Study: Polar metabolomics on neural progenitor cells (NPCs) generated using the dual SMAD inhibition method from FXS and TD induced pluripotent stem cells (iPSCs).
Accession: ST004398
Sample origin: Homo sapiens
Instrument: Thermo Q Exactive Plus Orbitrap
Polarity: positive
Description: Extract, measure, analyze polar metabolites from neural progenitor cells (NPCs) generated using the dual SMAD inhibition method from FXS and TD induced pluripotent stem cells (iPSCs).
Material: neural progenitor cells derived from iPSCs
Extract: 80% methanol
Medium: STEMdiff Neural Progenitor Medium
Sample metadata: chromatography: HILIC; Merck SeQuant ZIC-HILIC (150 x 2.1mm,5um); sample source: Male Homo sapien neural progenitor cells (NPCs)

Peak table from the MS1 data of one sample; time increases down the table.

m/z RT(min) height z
450.018 8.97 3.2e5 -
101.108 8.97 2.9e5 -
238.092 8.97 2.3e5 -
184.151 8.97 1.6e5 -
511.096 8.97 1.0e5 -
118.069 8.97 8.1e4 -
148.075 8.97 8.0e4 -
157.170 8.97 7.8e4 -
292.103 9.00 2.7e5 -
417.091 9.00 2.6e5 -
308.065 9.00 2.3e5 -
133.097 9.00 8.4e4 -
249.108 9.00 8.0e4 -
112.051 9.02 4.3e5 -
470.144 9.02 2.7e5 -
431.072 9.02 2.6e5 -
455.075 9.02 1.7e5 -
306.075 9.02 1.5e5 -
146.118 9.02 1.2e5 -
380.241 9.02 1.1e5 -
309.129 9.02 9.4e4 -
147.030 9.02 8.4e4 -
176.143 9.02 5.7e4 -
267.159 9.02 5.5e4 -
508.171 9.04 3.3e5 1
213.040 9.04 2.6e5 -
639.072 9.04 2.2e5 -
325.043 9.04 1.8e5 -
237.996 9.04 1.3e5 -
483.045 9.04 1.3e5 -
275.039 9.04 1.3e5 -
791.154 9.04 1.2e5 -
134.081 9.04 1.1e5 -
249.999 9.04 1.1e5 -
153.077 9.04 9.0e4 -
341.028 9.04 6.4e4 -
120.056 9.04 4.8e4 -
90.055 9.07 6.7e5 -
290.020 9.07 6.4e5 -
445.061 9.07 3.8e5 -
519.127 9.07 2.3e5 -
136.048 9.07 1.7e5 -
841.105 9.07 1.6e5 -
195.016 9.07 1.1e5 -
97.029 9.07 1.1e5 -
312.002 9.07 1.0e5 -
124.112 9.07 4.6e4 -
819.124 9.09 4.8e5 1
422.036 9.09 4.6e5 -
616.045 9.09 3.2e5 -
100.022 9.09 1.9e5 -
250.086 9.09 1.7e5 -
172.072 9.09 1.6e5 -
120.081 9.09 1.2e5 -
415.122 9.09 1.1e5 -
415.137 9.09 1.0e5 -
230.175 9.09 8.1e4 -
270.315 9.09 7.8e4 -
257.153 9.09 7.6e4 -
405.009 9.12 6.2e5 1
120.066 9.12 4.5e5 -
168.066 9.12 3.5e5 -
96.045 9.12 2.9e5 -
625.115 9.12 2.1e5 -
205.082 9.12 1.8e5 -
304.113 9.12 1.3e5 -
273.119 9.12 1.1e5 -
414.038 9.12 7.0e4 -
123.044 9.12 6.2e4 -
199.185 9.12 5.8e4 -
324.059 9.14 4.9e5 1
340.028 9.14 3.3e5 -
615.154 9.14 2.8e5 -
498.219 9.14 2.4e5 -
171.005 9.14 1.5e5 -
397.145 9.14 1.3e5 -
646.044 9.14 1.1e5 -
257.042 9.14 9.1e4 -
863.087 9.14 7.7e4 -
315.272 9.14 6.5e4 -
105.070 9.14 5.3e4 -
260.053 9.16 2.9e5 -
239.031 9.16 2.4e5 -
653.147 9.16 1.7e5 -
304.100 9.16 1.5e5 -
267.174 9.16 1.2e5 -
404.023 9.16 9.2e4 -
426.991 9.16 8.8e4 -
274.092 9.16 7.7e4 -
225.196 9.16 6.8e4 -
262.103 9.19 4.6e5 -
97.992 9.19 2.1e5 -
652.053 9.19 2.1e5 -
248.983 9.19 1.0e5 -
211.084 9.19 9.9e4 -
192.987 9.19 8.2e4 -
182.865 9.19 7.7e4 -
185.294 9.19 7.1e4 -
223.173 9.19 6.6e4 -
276.119 9.21 5.2e5 1
191.066 9.21 4.6e5 -
214.969 9.21 2.2e5 -
388.181 9.21 1.5e5 -
376.053 9.21 1.3e5 -
158.081 9.21 9.5e4 -
544.457 9.21 7.6e4 -
105.034 9.21 4.4e4 -
164.067 9.23 6.7e5 1
128.954 9.23 8.1e4 -
211.096 9.23 6.1e4 -
122.007 9.23 6.1e4 -
170.129 9.23 5.2e4 -
89.108 9.26 3.3e5 -
204.134 9.26 2.7e5 -
365.105 9.26 2.4e5 -
568.185 9.26 1.1e5 -
749.108 9.26 9.0e4 -
157.074 9.26 8.2e4 -
275.171 9.26 7.5e4 -
170.093 9.26 6.8e4 -
175.119 9.26 6.0e4 -
234.077 9.28 2.4e5 -
436.142 9.28 2.3e5 -
146.165 9.28 2.1e5 -
187.071 9.28 2.0e5 -
347.074 9.28 1.8e5 -
346.048 9.28 1.7e5 -
203.223 9.28 8.7e4 -
340.267 9.28 8.6e4 -
253.008 9.28 8.1e4 -
312.178 9.28 7.9e4 -
169.058 9.28 7.6e4 -
137.046 9.28 7.4e4 -
87.100 9.28 5.6e4 -
209.154 9.28 3.6e4 -
277.139 9.31 4.6e5 -
185.990 9.31 3.7e5 -
120.966 9.31 2.4e5 -
205.035 9.31 2.4e5 -
241.986 9.31 2.0e5 -
364.994 9.31 1.9e5 -
347.167 9.31 1.4e5 -
250.051 9.31 1.4e5 -
262.151 9.31 1.3e5 -
218.150 9.31 1.3e5 -
385.059 9.31 1.1e5 -
349.054 9.31 9.6e4 -
414.161 9.31 8.0e4 -
201.964 9.31 6.8e4 -
93.045 9.31 6.0e4 -
159.100 9.31 4.9e4 -
343.012 9.33 4.9e5 -
220.004 9.33 4.5e5 -
325.092 9.33 3.2e5 -
466.021 9.33 2.8e5 -
446.047 9.33 2.8e5 -
327.009 9.33 2.3e5 -
205.022 9.33 1.7e5 -
246.049 9.33 1.6e5 -
232.140 9.33 1.3e5 -
179.982 9.33 1.1e5 -
468.029 9.33 1.0e5 -
353.114 9.33 1.0e5 -
289.162 9.33 8.4e4 -
492.008 9.33 6.0e4 -
284.171 9.33 5.9e4 -
112.112 9.33 5.8e4 -
182.118 9.33 4.7e4 -
184.066 9.35 2.8e5 -
565.084 9.35 1.6e5 -
138.103 9.35 6.8e4 -
161.993 9.35 5.8e4 -
532.187 9.38 2.0e5 -
444.960 9.38 1.8e5 -
589.029 9.38 1.6e5 -
283.967 9.38 8.0e4 -
182.093 9.38 6.3e4 -
191.093 9.38 6.1e4 -
99.067 9.38 5.3e4 -
85.040 9.38 5.0e4 -
299.970 9.40 3.7e5 -
422.978 9.40 3.2e5 -
545.987 9.40 2.8e5 -
401.918 9.40 1.4e5 -
500.968 9.40 9.9e4 -
400.976 9.40 9.6e4 -
469.106 9.40 7.2e4 -
212.212 9.40 6.1e4 -
236.149 9.40 5.8e4 -
524.927 9.42 1.8e5 -
215.154 9.42 1.6e5 -
457.926 9.42 1.3e5 -
278.098 9.42 6.8e4 -
308.109 9.42 6.8e4 -
293.098 9.42 6.5e4 -
214.253 9.42 4.8e4 -
146.154 9.42 4.5e4 -
502.945 9.45 6.0e5 -
379.936 9.45 4.9e5 -
481.885 9.45 4.1e5 -
